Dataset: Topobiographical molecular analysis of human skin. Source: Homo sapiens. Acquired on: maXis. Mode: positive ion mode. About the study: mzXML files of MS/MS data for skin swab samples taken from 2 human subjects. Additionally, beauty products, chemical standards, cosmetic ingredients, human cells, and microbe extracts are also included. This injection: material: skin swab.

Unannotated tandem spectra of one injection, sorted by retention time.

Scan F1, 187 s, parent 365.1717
strong (>30%): 95.047 95.086 197.137 213.129 250.983 257.099 263.059 267.164 271.113 272.107 285.111 289.083 290.094 319.102 326.219 330.112 342.141 347.153 354.728 358.140 363.142 363.181

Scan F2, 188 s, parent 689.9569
strong (>30%): 687.360 688.365
medium (5-30%): 129.102 130.091 155.115 171.076 177.052 181.049 303.098 341.207 352.161 363.185 365.141 454.760 550.502 573.716 619.358 669.321 687.774 687.873 687.911 688.130

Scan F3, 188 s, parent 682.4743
strong (>30%): 103.021 147.047 337.104 365.135 629.353 630.355
medium (5-30%): 99.028 145.072 181.052 189.095 191.073 235.100 237.101 279.122 323.151 338.109 339.109 366.140 367.181 587.312 631.358 648.566

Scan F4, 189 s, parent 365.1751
strong (>30%): 108.097 136.089 139.050 145.050 165.098 195.119 248.140 338.166 345.177 363.141 363.218
medium (5-30%): 123.079 150.065 160.993 171.107 199.133 205.057 233.193 234.123 259.162 265.133 318.725

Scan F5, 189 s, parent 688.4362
strong (>30%): 110.072 143.086 151.041 153.091 161.054 197.084 198.102 200.158 215.145 229.129 235.131 243.152 303.084 313.022 369.234 384.319 403.467 530.311 645.395 669.342 684.431 686.554

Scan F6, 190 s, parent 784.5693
strong (>30%): 97.064 109.068 121.095 177.117 239.132 337.103 430.650 448.701 449.274 480.193 480.228 530.242 626.499 687.362 709.492 723.422 733.696 744.410 756.368 765.411 767.466 768.463

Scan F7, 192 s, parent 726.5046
strong (>30%): 137.062 147.047 191.072 279.125 673.382 674.385
medium (5-30%): 165.068 185.098 233.123 295.130 327.158 328.150 339.168 345.170 365.135 401.118 487.308 536.671 548.787 675.382 687.670 724.888

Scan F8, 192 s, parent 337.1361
strong (>30%): 113.056 122.038 137.062 143.112 147.046 157.081 194.078 194.872 196.106 201.130 228.135 231.190 241.070 256.869 270.074 288.060 291.152 295.029 307.950 330.738 335.150 335.185

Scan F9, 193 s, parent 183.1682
strong (>30%): 153.057 156.139 181.052
medium (5-30%): 83.950 97.970 98.974 99.986 100.991 108.021 110.038 111.048 117.071 123.009 123.043 125.062 126.064 138.031 141.961 145.016 151.073 154.063 157.141

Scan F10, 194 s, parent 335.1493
strong (>30%): 230.069
medium (5-30%): 105.034 145.017 149.060 160.991 163.030 179.003 197.011 207.051 232.061 249.046 285.062 333.168
weak (<5%): 135.082 151.063 181.039 215.131 230.109 231.077 267.055 302.147 333.223

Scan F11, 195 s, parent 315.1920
strong (>30%): 149.060 279.137
medium (5-30%): 105.033 128.060 131.050 145.066 150.062 151.038 151.110 166.073 190.070 199.075 202.172 211.076 213.088 223.079 237.093 251.107 281.139 295.081 297.141 298.149

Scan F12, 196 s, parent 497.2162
strong (>30%): 151.039 185.080
medium (5-30%): 123.044 125.059 152.043 153.055 169.049 170.055 275.091 295.084 297.149 313.091 314.095 337.108
weak (<5%): 141.053 145.050 154.064 186.088 211.063 250.105 253.071 494.276

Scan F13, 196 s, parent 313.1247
strong (>30%): 149.059
medium (5-30%): 105.033 106.041 113.057 127.114 128.962 143.105 147.981 150.062 151.035 169.053 183.077 209.124 218.101 219.118 243.080 259.207 267.060 272.057 304.155 311.145 311.187

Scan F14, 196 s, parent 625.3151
strong (>30%): 181.050 265.142 343.103
medium (5-30%): 96.075 121.067 140.045 151.043 181.121 182.051 199.058 253.094 266.144 281.144 282.134 283.096 283.147 301.104 337.139 344.109 455.194 519.869 536.008

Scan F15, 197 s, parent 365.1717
strong (>30%): 95.049 105.032 121.084 151.017 153.088 160.119 169.056 171.099 183.123 191.071 191.101 195.099 219.133 239.132 249.194 265.143 279.120 281.974 282.091 303.160 327.232 335.189

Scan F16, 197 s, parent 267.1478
strong (>30%): 95.086 111.077 127.113 135.075 141.178 163.079 172.060 183.058 186.092 190.037 196.089 207.141 209.118 221.153 228.051 231.131 232.149 245.045 249.119 249.152 262.151 265.141

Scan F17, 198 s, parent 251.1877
strong (>30%): 105.069 109.068 109.099 111.081 125.095 133.103 136.045 136.084 139.078 147.116 165.055 166.091 175.109 185.033 191.019 197.087 208.126 215.032 224.087 232.083 232.180 249.143

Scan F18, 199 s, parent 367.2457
strong (>30%): 365.136
medium (5-30%): 121.040 251.125 309.166 365.192
weak (<5%): 110.076 117.009 142.043 155.132 167.072 187.063 195.098 202.078 211.096 229.070 243.099 252.132 276.139 277.115 291.165 293.137 332.218

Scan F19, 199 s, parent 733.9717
strong (>30%): 110.071 132.103 159.110 203.061 229.116 335.182 365.139 365.191 412.205 447.252 455.225 461.243 461.738 480.220 505.254 517.784 532.283 575.297 575.805 580.278 609.820 732.383

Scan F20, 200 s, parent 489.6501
strong (>30%): 132.102
medium (5-30%): 110.072 133.105 153.037 187.106 231.167 237.134 251.162 253.094 272.120 293.140 335.153 337.198 352.178 377.181 440.232 453.214 454.917 471.252 471.856 480.218 481.217

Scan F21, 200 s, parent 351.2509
strong (>30%): 108.057 109.066 158.068 167.074 201.098 203.103 213.088 220.078 223.133 224.960 234.092 235.093 244.083 252.033 255.101 261.183 275.703 307.670 326.115 334.194 349.158 349.198

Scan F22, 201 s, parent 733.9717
strong (>30%): 177.094 263.162 284.122 331.116 365.188 367.209 391.208 394.152 405.190 496.790 502.286 510.249 512.650 561.793 562.283 609.804 618.810 620.557 658.977 665.362 695.046 729.561

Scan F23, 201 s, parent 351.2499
strong (>30%): 96.093 108.095 119.087 121.065 149.061 150.107 151.093 160.034 164.076 177.098 193.094 225.130 231.057 235.090 257.156 280.141 281.147 284.075 307.200 319.084 349.162 349.199

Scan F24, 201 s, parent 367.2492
strong (>30%): 365.135
medium (5-30%): 251.127 365.192
weak (<5%): 109.099 127.072 139.076 146.062 161.092 185.111 204.104 249.151 259.073 283.010 289.140 301.187 309.167 321.101 327.959 331.201 331.240 334.163 364.140

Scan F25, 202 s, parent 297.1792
strong (>30%): 211.075 279.139
medium (5-30%): 107.049 132.055 133.065 147.081 151.076 173.092 199.074 212.077 223.078 225.091 237.089 241.087 247.133 250.088 253.119 257.247 275.145 280.143 293.149 295.148

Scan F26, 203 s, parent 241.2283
strong (>30%): 123.117 140.146 163.075 164.080 173.047 191.060 209.150 218.097 220.090 239.091 239.123
medium (5-30%): 106.031 136.084 143.106 151.114 207.095 220.034 221.121 227.114 227.157 229.109 233.126

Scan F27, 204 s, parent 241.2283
strong (>30%): 99.044 105.036 105.063 121.104 123.116 127.088 135.010 136.964 139.116 157.097 163.073 166.086 179.062 181.092 197.012 202.011 207.139 210.018 222.142 225.142 234.077 239.086

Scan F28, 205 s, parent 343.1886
strong (>30%): 105.033 163.075
medium (5-30%): 117.069 127.076 128.083 164.078 169.020 205.119 211.137 221.112 226.065 245.087 268.081 285.091 290.081 292.201 311.178 327.215 332.138 341.217
weak (<5%): 181.056 191.143

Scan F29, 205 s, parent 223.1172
strong (>30%): 97.973 105.073 110.065 115.053 123.015 137.098 139.111 141.958 149.093 153.101 161.016 163.043 163.076 181.111 182.994 191.110 196.075 200.921 207.141 212.019 216.109 221.117

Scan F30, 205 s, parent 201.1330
strong (>30%): 101.059 111.045 129.055
medium (5-30%): 97.034 100.046 102.062 109.103 113.041 119.091 121.065 128.985 130.059 137.099 138.137 141.019 147.065 155.038 155.103 164.088 170.058 183.099 190.042

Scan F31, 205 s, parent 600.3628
strong (>30%): 129.100 137.054 159.077 187.067 187.111 201.125 229.116 246.090 286.143 298.145 330.169 337.100 344.140 358.157 365.130 366.147 385.256 399.152 407.057 568.642 568.822 580.539

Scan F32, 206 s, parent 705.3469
strong (>30%): 181.050 343.103 365.134
medium (5-30%): 110.069 125.054 137.060 140.045 153.051 163.073 167.107 177.088 182.052 267.106 325.090 327.157 331.163 344.105 366.138 377.088 396.045 617.678 622.921

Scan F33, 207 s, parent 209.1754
strong (>30%): 99.044 105.034 133.103 137.133 149.059 153.093 165.127
medium (5-30%): 99.019 100.050 105.069 107.051 109.068 109.101 111.079 121.100 123.121 135.076 145.107 149.096 151.110 166.131 200.088

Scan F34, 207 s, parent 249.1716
strong (>30%): 125.061 138.095 143.088 165.147 168.021 170.076 179.126 185.014 189.130 211.019 215.026 218.107 225.058 227.109 230.121 231.102 233.132 241.098 243.046 246.112 247.128

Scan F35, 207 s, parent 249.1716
strong (>30%): 107.053 109.104 121.106 123.083 143.095 147.118 151.144 157.104 173.097 173.139 174.137 175.077 177.056 179.085 185.135 186.100 197.020 207.169 209.114 211.033 224.039 229.070

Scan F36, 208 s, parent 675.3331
strong (>30%): 151.038 313.091
medium (5-30%): 108.020 137.059 152.041 163.075 169.048 181.050 295.080 314.093 327.156 337.104 365.135
weak (<5%): 125.057 133.065 170.052 295.131 328.165 345.172 363.180 363.219 453.190

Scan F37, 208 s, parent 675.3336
strong (>30%): 151.038 313.091 365.136
medium (5-30%): 108.021 137.061 152.043 161.064 169.049 181.049 181.084 295.083 295.132 314.096 327.159 328.162 337.104 366.147
weak (<5%): 193.123 315.093 352.705 377.242 456.836

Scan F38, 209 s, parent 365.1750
strong (>30%): 195.099 235.088 239.123 243.097 268.035 333.124 345.140 363.172 363.210
medium (5-30%): 117.056 119.080 131.925 135.047 153.086 189.990 223.100 233.077 233.126 268.162 278.095 286.143 354.698

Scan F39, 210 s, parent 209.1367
strong (>30%): 149.060
medium (5-30%): 105.033 106.078 123.079 124.045 125.063 133.049 133.100 139.038 141.132 147.049 149.985 153.086 153.128 164.070 167.141 178.068 179.070 183.029 185.103 202.033 207.135

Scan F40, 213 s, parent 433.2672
strong (>30%): 107.049 131.049 307.168 361.179
medium (5-30%): 105.072 121.064 133.050 133.064 145.065 147.078 159.080 173.056 173.094 187.109 188.116 191.074 243.097 308.173 349.181 350.185 362.184 379.190

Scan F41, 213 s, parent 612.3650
strong (>30%): 107.050 283.168 284.171 307.167
medium (5-30%): 115.041 133.049 145.054 150.079 274.111 277.093 295.101 301.176 302.178 308.172 325.182 331.164 349.184 350.191 361.181 365.137 379.190 445.248

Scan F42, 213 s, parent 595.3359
strong (>30%): 107.049 283.172 307.170 349.179
medium (5-30%): 131.050 145.048 173.059 187.115 259.077 295.104 308.171 331.171 350.183 361.182 362.186 373.179 379.190 391.182 409.195 592.312 593.332 595.335

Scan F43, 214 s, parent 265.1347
strong (>30%): 117.072 173.059 205.086
medium (5-30%): 99.042 115.055 145.065 147.044 149.061 167.070 171.065 174.062 175.035 183.104 190.063 191.069 193.086 203.072 206.091 217.086 249.144 254.131 263.121

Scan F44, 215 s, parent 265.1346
strong (>30%): 115.055 173.058 190.062 205.086 217.086
medium (5-30%): 111.117 117.069 119.052 144.060 145.065 147.046 157.107 167.120 174.063 202.061 203.067 206.089 207.089 223.094 228.129 233.107 265.134

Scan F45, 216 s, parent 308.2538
strong (>30%): 91.051 94.066 95.057 97.066 99.042 122.058 136.075 149.025 154.808 167.140 169.128 179.130 183.112 190.127 221.103 229.202 242.074 247.070 247.136 261.192 275.195 290.206

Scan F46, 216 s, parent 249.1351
strong (>30%): 105.030 109.062 112.085 117.073 149.049 152.059 167.075 167.102 173.095 177.045 177.088 197.076 204.104 205.123 210.113 215.142 219.088 225.037 239.120 243.102 246.153 247.139

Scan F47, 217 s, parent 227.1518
strong (>30%): 135.116 163.112 209.117
medium (5-30%): 91.054 105.035 107.049 107.087 111.081 119.086 121.103 123.081 133.097 139.050 145.103 149.060 153.128 164.068 167.106 181.122 182.127 209.149 210.122

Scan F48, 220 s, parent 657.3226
strong (>30%): 181.050 343.100
medium (5-30%): 105.071 107.048 107.066 110.076 129.100 145.102 149.061 153.051 155.073 182.050 183.053 197.119 199.058 235.096 297.155 321.144 340.169 344.111 365.139 552.987

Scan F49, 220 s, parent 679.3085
strong (>30%): 337.104 365.136
medium (5-30%): 107.047 128.060 133.087 151.073 214.114 221.135 247.089 318.186 338.100 339.124 360.730 365.194 366.138 367.145 367.206 369.216 438.450 444.751 544.200 588.709

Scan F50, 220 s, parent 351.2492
strong (>30%): 111.083 115.055 135.082 146.106 151.100 159.122 180.109 181.052 198.990 245.050 247.171 271.173 289.171 295.193 307.186 349.157 349.195
medium (5-30%): 158.093 193.135 203.145 274.045 349.085

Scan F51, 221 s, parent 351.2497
strong (>30%): 349.196
medium (5-30%): 109.099 147.046 157.020 157.104 165.040 177.045 198.135 211.154 213.129 244.086 253.132 263.091 269.140 271.084 277.177 279.157 291.158 314.233 331.201 333.200 341.674

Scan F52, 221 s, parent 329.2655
strong (>30%): 149.058
medium (5-30%): 99.054 105.034 107.086 139.113 151.075 155.016 163.079 163.114 169.082 187.094 197.087 205.094 209.122 211.926 222.118 225.073 237.092 241.110 275.205 279.190 286.287

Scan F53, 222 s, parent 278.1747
strong (>30%): 155.106 156.110 173.119
medium (5-30%): 95.084 109.031 109.102 167.110 194.080 199.144 200.079 201.092 203.096 210.103 212.091 229.073 247.088 249.093 256.102 261.193 263.163 265.098 276.135

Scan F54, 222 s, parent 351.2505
strong (>30%): 349.200
medium (5-30%): 91.054 105.069 109.097 121.067 135.012 137.064 148.087 160.034 192.090 195.052 200.065 209.112 225.124 235.170 237.128 244.104 247.086 263.062 263.094 287.162 349.161

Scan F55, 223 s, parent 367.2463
strong (>30%): 195.099 365.136
medium (5-30%): 267.154 365.199 365.236
weak (<5%): 141.059 143.109 155.107 169.123 197.107 203.046 209.082 223.098 249.147 250.728 278.135 285.286 312.203 329.217 335.192 348.187 349.205

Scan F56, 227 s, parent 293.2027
strong (>30%): 97.064 105.002 109.102 113.097 121.069 121.091 129.066 135.077 147.082 156.089 165.124 175.114 175.153 185.127 193.164 194.073 201.161 203.057 209.117 249.118 257.194 275.197

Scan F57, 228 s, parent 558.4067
strong (>30%): 215.129 523.312 541.322
medium (5-30%): 155.115 195.102 211.996 216.134 219.097 259.159 303.176 317.140 331.118 337.102 347.201 348.213 371.215 435.257 479.285 480.284 505.244 524.312 542.316

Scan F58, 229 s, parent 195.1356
strong (>30%): 105.030 107.080 118.041 125.034 135.116 136.056 137.032 147.000 151.075 153.069 157.055 157.107 165.072 177.003 178.089 178.134 179.111 184.093 191.058 193.097 193.116

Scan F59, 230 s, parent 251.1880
strong (>30%): 105.034 123.044 124.051 137.092 139.078 145.042 167.063 170.125 175.077 179.144 191.105 217.162 217.197 229.097 230.113 231.087 231.111 233.148 234.151 235.130 249.116 249.151

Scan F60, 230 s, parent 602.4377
strong (>30%): 129.105 215.128 567.340 585.345
medium (5-30%): 126.050 133.081 135.081 141.097 183.107 193.138 229.056 273.098 337.113 347.204 375.888 391.232 435.264 565.459 568.344 577.493 578.937 586.330

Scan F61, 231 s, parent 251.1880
strong (>30%): 123.042 145.107 149.093 151.112 167.107 169.133 178.996 190.070 205.133 206.103 208.993 211.142 220.024 221.067 222.124 226.806 231.120 233.153 240.123 249.120 249.145

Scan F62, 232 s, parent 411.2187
strong (>30%): 217.083
medium (5-30%): 218.085 223.081 377.265
weak (<5%): 105.034 106.074 123.077 152.048 209.126 224.084 225.112 231.117 235.110 251.055 295.203 305.060 312.129 313.170 338.129 349.156 351.141 352.136

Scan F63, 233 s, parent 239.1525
strong (>30%): 105.033 163.076
medium (5-30%): 164.078
weak (<5%): 106.037 107.041 108.991 110.949 125.066 155.983 157.030 163.013 163.048 165.078 176.924 186.064 197.126 200.085 201.121 209.027 209.079 219.148 219.194
